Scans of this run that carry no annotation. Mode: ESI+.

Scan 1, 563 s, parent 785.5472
138.1035 4
261.8396 5
283.2592 7
327.2074 6
338.2161 5
475.8643 6
565.3658 5
577.3166 6
614.2811 5
691.8005 6
703.9640 6
730.8291 5
738.9902 5
760.5198 5
768.6785 5
779.2654 5
781.3780 6
781.5179 13
782.0300 13
782.2753 9
782.4129 9
782.5318 19
782.9849 6
783.0796 15
783.1356 5
783.5369 20
783.9260 5
785.5466 100

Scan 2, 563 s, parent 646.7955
117.0908 100
134.0920 57
144.0745 59
204.1501 52
205.1545 50
207.1384 95
214.0053 41
234.2173 45
253.8449 60
283.2780 41
307.2633 41
369.3539 41
407.3055 52
441.9723 59
479.1586 52
496.8446 53
505.3177 81
524.3286 41
563.3932 41
614.6405 48
643.4517 55
643.5079 71
644.4446 62
644.4896 43
644.7110 53

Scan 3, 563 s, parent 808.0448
100.0763 9
257.2502 12
283.2596 27
341.3001 9
359.7581 10
382.7681 11
409.2998 12
497.0526 10
569.3126 9
621.1855 11
641.2205 10
701.9729 9
715.9708 9
727.5143 12
751.1338 10
767.7861 12
803.8931 20
804.0306 13
804.1190 10
804.1608 14
804.3109 19
804.5438 25
804.8126 10
805.0364 23
805.5642 24
805.8853 12
806.4968 12
808.0482 100

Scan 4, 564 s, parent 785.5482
89.0552 3
173.1170 3
243.1744 3
387.1812 3
389.2607 2
438.8895 3
487.3273 3
501.2824 3
619.3713 3
655.3671 3
698.9048 3
698.9849 2
703.0027 2
709.3734 2
732.1445 3
756.5532 3
759.9250 2
771.0129 3
781.1572 2
781.5103 6
782.0517 7
782.3261 2
782.5308 12
782.7798 2
783.0198 5
783.0698 5
783.5524 11
785.5485 100

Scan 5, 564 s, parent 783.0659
108.0882 23
115.0778 34
158.1057 21
190.1651 20
215.1265 28
244.1653 22
283.2642 54
286.9598 20
351.2001 25
415.9478 22
447.1126 20
498.2486 19
511.0913 23
579.3692 26
624.9304 18
693.4500 20
716.4916 24
723.8373 20
738.7135 20
742.0118 18
757.5103 19
763.5928 19
764.4811 20
779.5319 18
779.5929 31
780.2337 19
780.5618 20
781.5265 100

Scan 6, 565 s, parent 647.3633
137.1103 34
166.1343 25
193.7710 22
250.1715 23
286.8631 20
291.2044 17
304.0958 18
308.2638 20
347.0874 18
352.2166 20
360.2495 17
361.2314 19
414.8162 25
417.9183 31
438.2842 17
466.3191 20
506.3486 20
556.3998 18
593.1566 22
614.7761 19
623.1304 20
644.0241 22
644.4024 22
644.4588 24
644.9520 22
645.4578 22
645.4965 21
647.3663 100

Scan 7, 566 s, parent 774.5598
81.0304 40
101.0964 14
115.1112 80
116.1121 15
117.0872 23
159.1368 14
173.1559 87
174.1562 20
175.1323 19
185.1338 76
214.1555 100
231.1958 32
233.1732 28
243.1763 94
244.1812 15
272.1954 55
272.6993 26
283.2610 25
301.2234 22
330.2425 47
330.7394 21
544.3980 20
565.0652 14
742.5114 12
770.6330 12
771.0402 18
773.0052 21
774.5530 20

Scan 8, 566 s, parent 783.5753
83.0526 21
157.1156 36
186.1241 23
234.1772 30
265.1797 28
283.2646 42
301.2165 26
309.2888 42
314.2343 23
353.2083 23
372.1771 22
506.3816 33
542.0135 22
563.5835 27
629.7547 25
632.3995 27
702.9780 24
755.0003 35
775.5467 57
778.3216 23
779.5735 44
779.9085 22
780.0260 27
780.5377 45
781.0206 25
781.5216 100
782.0320 64
783.5735 80

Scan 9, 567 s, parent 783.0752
93.0705 8
99.1146 9
117.0911 12
167.1092 9
173.1575 10
178.1090 10
211.1304 10
216.9157 8
233.1715 12
244.1675 12
277.1798 8
283.2607 12
299.1838 8
561.7062 8
563.3475 10
703.4752 10
717.4780 10
739.3735 9
744.5798 9
779.4325 11
780.5236 9
781.5367 21
783.0695 100

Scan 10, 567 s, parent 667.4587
117.0901 54
138.0988 48
204.9146 50
217.1036 68
283.1744 62
284.8083 60
301.2013 50
302.2287 74
351.7142 46
370.2430 46
374.8516 64
379.2439 48
388.3308 48
411.3662 42
429.0901 68
452.7245 48
475.2871 56
554.3666 100
595.2446 56
625.3645 44
626.8654 46
648.4319 80
653.6313 58
663.4169 52
664.9207 56
665.1429 44
665.4548 82
665.9430 50

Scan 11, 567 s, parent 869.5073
149.1304 7
173.0861 8
241.1058 6
283.2619 6
305.2125 9
337.9851 7
389.2494 6
389.9002 9
504.7544 7
508.3616 8
537.3137 8
547.3326 7
614.4158 7
785.5527 100
786.0413 71
786.5516 49
787.0389 16
788.5329 9
864.4333 8
865.0582 17
865.5950 12
866.1034 14
866.2546 13
866.5731 8
866.6290 7
867.0218 17
867.6193 12
867.8998 10

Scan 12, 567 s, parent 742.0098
100.0771 10
117.0948 17
173.0917 10
209.0796 11
233.1770 12
237.1545 13
282.1457 8
283.2643 11
286.3577 8
302.1916 10
335.2124 8
350.1898 9
359.2353 10
371.2634 9
423.2339 9
439.2605 9
467.2642 8
594.8942 12
679.4734 10
684.7997 9
737.4930 14
738.5078 18
739.0023 18
739.2540 35
739.5340 19
739.8479 12
739.9981 11
742.0009 100

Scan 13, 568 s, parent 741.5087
99.0392 5
101.0966 5
117.0894 10
172.1212 5
173.1561 8
239.1292 5
243.1780 11
268.1588 6
283.2627 11
417.7655 5
485.2761 6
570.2696 7
576.8856 6
687.4996 7
699.3768 5
702.7042 5
737.5012 5
737.5678 6
738.0023 11
738.8370 7
739.0252 19
739.1577 5
739.2566 5
739.3712 7
739.4566 7
739.4991 6
739.5341 10
741.5048 100

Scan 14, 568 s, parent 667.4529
81.0352 12
107.0844 6
108.0891 7
149.1003 5
186.1275 7
195.1414 7
215.1606 5
251.1286 5
273.1454 7
311.2927 5
319.0475 6
325.2203 6
336.7247 6
405.2169 5
434.2300 5
439.2414 7
459.3261 5
475.0674 7
496.3413 6
565.7912 5
580.4120 6
583.3930 5
626.9074 6
633.7613 5
664.9451 7
665.4244 9
665.5485 7
667.4529 100

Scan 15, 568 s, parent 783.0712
173.0814 34
173.1206 32
173.1551 60
186.0440 33
282.2797 55
283.2618 55
288.0941 35
292.2729 48
301.2130 37
381.3480 44
389.2527 39
409.2667 61
454.9666 31
505.3227 34
561.2903 31
619.1419 52
647.4272 31
660.4139 32
697.4725 32
745.9795 30
746.8893 41
779.5080 36
780.0734 31
780.5233 73
781.5464 100

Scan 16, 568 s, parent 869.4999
101.0964 12
133.0958 9
157.1091 11
196.0715 7
232.8656 8
273.1694 7
368.2294 8
377.7966 8
705.4319 9
710.5931 8
740.3788 8
742.5048 10
785.5447 100
785.6183 14
786.0450 60
786.5475 40
786.8102 10
787.0563 21
787.5578 22
838.1119 9
845.5217 9
865.5760 15
865.6108 10
866.0897 19
866.5250 8
867.0717 10
867.6075 21
867.6707 9

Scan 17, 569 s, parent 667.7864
158.1099 6
183.1019 5
185.1153 11
186.1267 5
217.1105 5
247.8224 7
265.1080 5
273.6939 6
284.8240 5
286.8627 5
347.2117 5
380.2516 7
383.1547 5
397.1908 6
465.8320 5
475.0818 6
497.3009 6
521.9435 7
624.0394 6
624.2457 5
648.1056 10
664.4680 6
665.1492 8
665.4580 7
665.5704 7
666.2589 5
667.7880 100

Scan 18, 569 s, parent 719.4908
101.0618 10
107.0655 9
115.0671 10
131.0912 8
133.0980 11
169.2007 8
175.1389 13
203.0475 7
261.1896 11
273.0796 9
279.1913 11
283.2596 9
309.1806 10
314.2029 10
365.2235 8
368.2035 10
399.1466 9
408.2478 8
496.8245 9
559.3066 9
610.3982 8
701.8093 8
716.0833 9
716.5060 15
717.0030 14
717.5150 16
717.5709 11
719.4964 100

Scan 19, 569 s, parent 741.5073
123.0253 10
215.8210 15
221.0789 11
247.2564 13
265.1094 15
265.1380 10
277.7874 17
341.1847 16
400.2709 10
424.2613 14
428.7742 11
459.2659 13
467.3133 10
515.2642 11
561.3854 10
603.9342 20
640.9066 13
657.4557 10
737.2042 13
737.4877 24
738.0136 18
738.4981 29
738.7543 43
739.0173 17
739.0608 10
739.5452 14
739.7820 14
741.5048 100

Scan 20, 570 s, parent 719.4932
81.0274 6
99.0826 8
103.0741 7
117.0905 19
123.0456 11
134.0825 6
157.1209 8
175.1387 6
228.8138 7
247.8100 7
278.9280 7
283.1791 7
283.2546 8
295.1534 7
315.8758 6
325.2199 11
453.7067 6
630.9548 10
631.9440 6
663.4760 6
715.9810 8
716.3256 6
716.8012 7
716.9887 12
717.0286 33
717.5204 25
717.6539 8
719.4916 100

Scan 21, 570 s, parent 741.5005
89.0608 11
133.0874 17
243.1724 12
258.1960 10
263.1188 13
283.2683 10
302.9733 11
330.8718 11
335.1822 14
388.2800 11
389.2545 11
393.2273 18
403.1677 15
413.0416 11
461.3322 12
469.0540 10
483.1913 10
556.3224 10
583.3966 10
583.5839 10
737.9986 28
738.4918 56
738.7687 26
738.9902 13
739.2839 16
739.4966 23
739.5321 27
741.5004 100

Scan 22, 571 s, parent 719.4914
89.0582 5
117.0928 5
145.1043 8
157.1246 6
175.1359 11
216.1521 5
267.1154 6
283.2681 12
305.8599 5
349.1521 6
352.2361 6
355.9940 7
478.4215 5
506.8456 6
641.4161 5
667.4428 5
667.7945 7
683.9448 6
715.4654 6
715.9501 5
716.4550 5
716.5137 7
716.6545 6
717.0035 17
717.2971 5
717.5134 17
717.7419 5
719.4993 100

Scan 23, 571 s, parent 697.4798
89.0573 5
148.9553 6
162.9055 5
176.1273 4
190.8995 11
192.8965 6
228.0913 5
252.1007 6
283.2622 11
292.2751 5
360.7628 5
401.1711 6
405.2145 7
435.9500 6
443.9633 6
465.3542 6
507.6576 5
556.9796 6
616.3431 6
619.2822 5
677.2961 5
679.6389 5
693.4528 7
694.4717 10
694.8383 6
695.5081 12
695.9793 6
697.4796 100

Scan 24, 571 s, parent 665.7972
117.0910 38
157.1234 50
162.9917 43
186.1218 46
190.9075 36
197.1124 62
215.1519 44
264.2448 40
287.1982 60
305.8713 44
327.0781 88
330.2600 39
357.1611 38
383.1416 50
384.1520 43
409.7697 36
412.3195 39
415.2681 100
487.3333 43
495.2739 56
545.3582 46
601.5556 49
634.4834 46
653.1563 62
660.1313 46
663.2869 56
663.4483 74
663.4911 50

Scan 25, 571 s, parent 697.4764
141.1304 3
152.0791 3
157.1136 7
176.1416 4
189.0424 4
190.9052 12
203.0476 3
203.1385 3
219.1219 3
224.1407 3
233.1796 3
236.1491 3
283.2626 11
297.0826 3
323.2496 3
360.2530 3
394.7643 4
409.2635 3
434.4202 4
439.0782 3
531.3036 3
635.0224 3
643.9509 3
658.7632 3
694.4557 7
694.9920 15
695.5075 9
697.4789 100

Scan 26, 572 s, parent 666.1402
117.0936 44
133.0845 48
137.0933 60
147.1019 46
177.1163 44
216.1425 44
240.0735 44
245.1700 49
283.2659 44
286.8636 43
305.8829 43
306.8737 54
310.1250 48
325.8832 51
331.9527 51
359.0047 46
409.2508 46
439.1990 59
454.1164 43
467.2641 44
467.3088 44
481.0204 51
495.2512 44
551.3167 70
607.3926 59
663.4507 100
663.9130 41
664.4504 43

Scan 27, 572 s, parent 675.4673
89.0606 9
108.0876 9
115.0833 10
122.1034 11
145.0230 12
159.1361 10
175.1364 10
191.0672 10
267.1781 11
283.2640 13
302.8263 9
316.2206 10
324.2014 10
423.4760 13
437.2532 11
524.3509 13
573.8903 9
617.3829 10
619.0672 9
631.8937 11
636.9638 10
672.4531 15
672.5414 17
672.9839 32
673.2206 9
673.4860 46
673.5800 12
675.4621 100

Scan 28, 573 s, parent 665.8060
151.1476 54
177.1515 52
185.0546 52
185.1162 62
248.1733 62
249.1578 58
273.1589 58
295.2602 54
312.1595 50
331.2102 69
380.3615 52
439.1911 60
447.2837 71
467.9756 58
470.2152 54
487.8524 81
495.2648 100
496.3312 62
552.3401 52
552.6158 54
561.3745 65
613.8996 54
663.4496 85

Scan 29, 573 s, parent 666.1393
108.0822 42
161.8489 74
186.1887 63
212.1557 54
215.1463 86
235.1608 51
267.1770 100
281.1405 55
283.2807 49
292.1707 51
300.2293 40
305.8732 40
306.1966 46
337.2250 40
349.1789 48
407.2943 43
467.3153 52
492.9945 45
525.3956 71
580.3531 48
626.0252 40
630.0953 46
631.9601 54
663.4237 49
663.4625 75
664.3990 49
666.1325 46

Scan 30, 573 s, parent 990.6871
261.1313 10
274.2092 10
317.0012 9
462.8192 9
483.1244 9
489.0099 12
568.8533 11
686.4463 9
750.5052 11
755.4822 12
758.9610 11
768.5368 9
787.4017 9
823.4200 12
826.3948 9
826.9460 9
898.0892 11
910.6106 14
911.6238 10
912.5696 10
949.0554 12
987.0068 12
987.3159 15
987.7107 15
988.5721 16
988.6758 16
989.1761 50
990.6912 100

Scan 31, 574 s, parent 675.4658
117.0902 6
162.9143 4
214.1395 3
215.1473 4
244.1694 7
262.1989 4
267.1722 3
280.2661 4
283.2632 17
307.2101 4
329.2343 6
372.8799 4
410.3132 4
427.2851 3
507.0643 4
518.3326 3
533.3995 3
657.7501 4
671.4385 3
671.9600 4
672.1160 6
672.4518 6
672.7725 7
672.9913 5
673.1230 4
673.4595 10
673.4951 9
675.4637 100

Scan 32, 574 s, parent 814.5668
107.9661 6
115.9627 8
117.0899 12
212.1364 8
235.1287 9
269.1007 8
288.9785 6
310.3099 7
327.1294 6
365.2826 9
380.2458 8
487.3716 8
489.8272 7
506.3516 8
643.3361 7
653.4789 9
760.5231 17
765.9139 8
776.9579 7
783.0151 6
786.0577 10
793.0757 7
794.4869 8
811.5335 14
811.5783 11
811.7092 9
812.1023 11
814.5674 100

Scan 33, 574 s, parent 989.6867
215.0939 6
217.1145 6
283.2732 8
331.2251 9
372.2125 7
471.2316 6
482.2902 8
493.2892 7
719.4669 8
750.5282 8
783.4496 7
847.5621 7
878.9935 6
885.4913 6
900.3510 7
906.4655 7
907.5582 9
911.8059 6
927.9539 7
928.9172 7
942.8785 6
952.0366 7
959.1119 6
985.6842 6
986.6893 8
987.2186 6
987.7369 12
989.6827 100

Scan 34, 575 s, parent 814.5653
173.1505 6
191.0386 5
219.1423 5
237.1063 5
267.1585 4
309.2023 6
325.1770 5
330.2354 6
339.3246 5
380.8461 5
410.2663 5
547.2758 5
603.4219 5
645.3654 4
686.4689 6
727.0203 5
740.5174 4
771.9763 8
786.0476 6
792.2095 5
807.3149 6
811.5555 8
811.8280 7
812.0802 5
812.2902 6
812.5655 11
812.6245 6
814.5743 100

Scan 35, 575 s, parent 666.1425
81.0320 41
92.9508 44
137.1059 43
186.1230 51
234.1756 56
248.1646 51
268.8279 44
273.1714 61
305.8684 54
460.9798 39
483.1336 43
495.2695 41
503.2332 43
603.4351 67
607.3658 49
607.4314 66
608.3942 100
611.8586 41
612.4176 44
627.1809 43
641.9684 41
648.6362 67
652.3885 44
656.1508 41
662.4316 46
662.7704 43
663.4193 52
664.4777 57

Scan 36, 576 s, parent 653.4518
81.0303 9
87.0406 9
89.0592 8
99.0876 9
137.1103 9
163.0870 8
166.1287 9
171.9826 8
173.0814 7
175.1475 7
177.1195 8
186.1262 10
195.1447 12
195.8124 10
235.1596 14
241.1732 18
244.1656 7
255.2410 9
273.1827 10
283.2705 11
389.2472 15
397.3535 8
447.2858 16
505.3271 8
650.9180 8
650.9747 26
651.4842 16
653.4525 100

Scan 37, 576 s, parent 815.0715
115.1067 3
185.0160 3
222.0829 3
343.7531 3
407.8231 3
409.7734 3
425.8723 3
453.3117 3
481.1548 3
487.3203 3
489.7264 3
567.6895 4
583.4042 4
640.0927 3
645.5096 3
695.2161 3
697.4870 3
732.4822 4
777.6975 3
804.0831 3
807.5251 3
810.8675 3
811.4967 5
811.5480 5
812.0994 10
812.1694 3
813.5475 5
815.0699 100

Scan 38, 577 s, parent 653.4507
77.0584 6
95.0478 5
137.0988 6
137.1221 5
175.1351 10
186.1269 11
196.1445 15
214.1375 6
215.1420 6
252.2100 6
288.9539 6
302.7107 6
305.2294 5
319.2043 5
320.1515 6
397.2532 5
429.2966 6
447.3160 6
456.3174 5
485.3503 8
505.3348 7
540.3439 6
560.8289 6
590.3785 5
650.4185 7
650.9741 15
651.4709 18
653.4471 100

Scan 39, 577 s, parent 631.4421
124.0893 32
130.0974 39
159.1012 50
173.0801 50
214.1503 59
222.1462 46
255.2245 36
265.1478 36
293.0932 34
294.2112 66
300.0603 52
301.1336 45
335.2221 39
345.0661 45
377.1806 38
407.2084 48
447.2774 32
463.2931 38
474.3552 36
544.0426 38
566.6701 45
576.3943 55
618.1373 36
627.9401 46
628.0554 39
628.9719 100
629.0552 48
629.2523 34

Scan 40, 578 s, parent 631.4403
89.0596 5
124.0846 5
179.0717 4
191.9048 4
242.1097 5
259.0490 5
283.2602 14
284.2555 5
285.1122 4
307.2787 4
307.9694 4
325.1918 5
372.2480 6
377.2060 4
403.3073 4
407.2885 4
433.2427 4
624.2395 5
627.5027 4
627.9295 7
628.7484 6
628.9410 9
629.3190 4
629.4306 8
629.4774 7
629.5303 7
629.9249 4
631.4396 100

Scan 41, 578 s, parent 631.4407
112.0893 6
117.0853 5
189.1282 7
192.9008 5
199.0598 5
226.9571 5
228.9625 5
231.9262 5
252.8629 5
283.2658 15
309.1668 5
316.2252 6
365.1974 5
381.1242 5
411.3614 5
438.2933 9
441.1790 5
467.2044 5
548.3639 4
553.2623 5
558.9685 6
628.3969 6
628.9621 18
629.1058 14
629.2188 4
629.8495 5
629.9282 5
631.4439 100

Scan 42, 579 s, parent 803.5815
81.0314 36
99.0824 10
115.1126 61
117.0923 43
173.1535 70
174.1638 10
185.1310 29
214.1544 100
215.1550 9
231.1942 21
243.1751 35
272.1966 47
272.6979 18
289.2399 14
301.2174 17
301.7188 17
544.3906 9
659.4506 9
674.9081 11
720.4949 12
748.5624 11
775.5547 10
800.0134 10
800.2059 15
800.5769 11
801.2691 11
801.5120 10
802.0516 22

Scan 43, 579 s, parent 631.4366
109.0998 4
124.0758 5
243.0140 4
243.1428 7
260.1060 4
283.2628 14
293.2036 6
305.2313 4
311.2305 6
351.7515 5
361.1910 5
375.1709 4
375.2516 4
438.3720 5
486.4146 9
492.9000 9
550.0212 8
571.4017 8
588.0147 6
628.2888 6
628.9571 8
629.0674 6
629.3363 9
629.4757 11
629.5579 7
629.8713 5
629.9343 5
631.4417 100

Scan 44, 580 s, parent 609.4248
107.9651 16
120.9877 8
121.0985 12
123.0443 8
148.1150 11
173.0768 8
174.1039 8
178.9019 7
184.0346 8
204.9849 6
206.1441 7
255.2320 7
280.1518 7
288.0042 7
343.2510 7
350.7115 12
373.2212 7
411.3644 8
439.0121 12
470.3452 8
537.8392 10
606.0503 9
606.4390 8
607.2752 11
607.3821 10
607.5230 18
607.8849 7
609.4244 100

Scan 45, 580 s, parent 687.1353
149.0592 9
165.1055 14
175.0077 9
181.0866 15
219.0992 10
221.7899 11
233.1902 8
244.0278 10
287.0492 11
325.2143 8
349.1897 14
373.1928 8
400.6617 15
426.3207 15
473.9711 10
561.3633 10
570.7134 9
612.9008 9
621.4335 12
652.5573 12
661.4429 8
679.3431 9
683.9760 19
684.6111 8
685.4564 23
685.5417 10
685.6020 12
687.1335 100

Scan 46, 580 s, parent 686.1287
221.1212 17
267.1906 33
271.1807 16
277.1059 17
287.1898 22
291.0774 16
293.1902 25
330.2212 22
349.1948 29
352.8796 19
379.7414 22
403.2444 20
409.3030 24
422.8767 17
438.3034 30
538.3278 21
654.4559 16
654.9443 20
664.4496 19
667.4521 24
683.4822 42
683.5296 34
683.9830 27
684.4965 59
686.1240 100

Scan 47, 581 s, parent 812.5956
115.1106 18
159.1370 22
185.1318 25
235.1562 23
272.1956 28
272.7090 22
273.1855 23
312.9871 23
388.2806 17
409.7666 22
419.2520 27
467.3075 26
483.2606 19
511.9854 22
545.8453 20
614.8419 18
654.4352 18
690.0077 22
728.5074 22
728.9758 20
729.5280 20
748.9108 21
749.9845 20
755.0038 22
767.5215 26
809.5593 38
811.0666 24
812.6053 100

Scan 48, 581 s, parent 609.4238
135.0056 6
137.1027 7
179.0680 5
186.9886 5
195.0889 5
205.0797 5
236.9860 6
262.1331 5
283.2581 12
296.2940 5
302.1899 5
310.1688 5
316.1804 6
406.2677 7
439.1958 5
441.0875 5
473.4290 8
524.3476 7
533.2678 6
538.0403 6
559.0116 6
569.4174 5
587.4076 5
606.4285 8
606.4802 11
606.9300 7
609.4231 100

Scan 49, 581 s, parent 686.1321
81.0414 10
89.0536 11
108.0858 14
156.0915 10
187.8987 11
190.9040 13
261.1309 10
264.9505 11
274.1769 10
302.2035 13
403.2119 13
501.2928 11
508.2690 11
513.3503 12
518.2321 11
566.5403 14
629.3677 13
632.9263 10
633.9029 12
662.0527 16
667.7966 11
667.8331 13
679.4798 14
682.9692 14
683.4798 18
684.4684 29
686.1311 100

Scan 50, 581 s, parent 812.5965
115.1118 52
173.1612 45
197.1534 45
203.0954 42
233.1740 100
243.1779 60
267.1202 55
282.0794 56
283.0421 44
292.1659 47
295.1493 61
354.3362 44
482.0932 90
561.3975 71
569.3812 63
605.3974 40
719.9995 53
724.8374 48
727.9622 45
751.2911 42
786.9388 45
794.5873 55
800.8470 40
809.2249 45
810.5838 45
810.9971 44
811.0833 47
812.5951 94

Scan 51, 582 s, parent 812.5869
131.0009 26
210.9943 29
231.2039 28
272.2052 36
292.1828 35
299.2088 35
382.2064 36
388.3056 29
445.2716 35
494.3456 34
513.2513 27
587.8871 27
623.4360 30
641.2444 30
670.9639 29
705.8109 27
707.4744 28
728.9972 27
751.0154 27
795.4587 33
806.4883 38
809.5322 26
809.6542 34
809.8024 51
810.8943 41
811.0439 28
812.5945 100
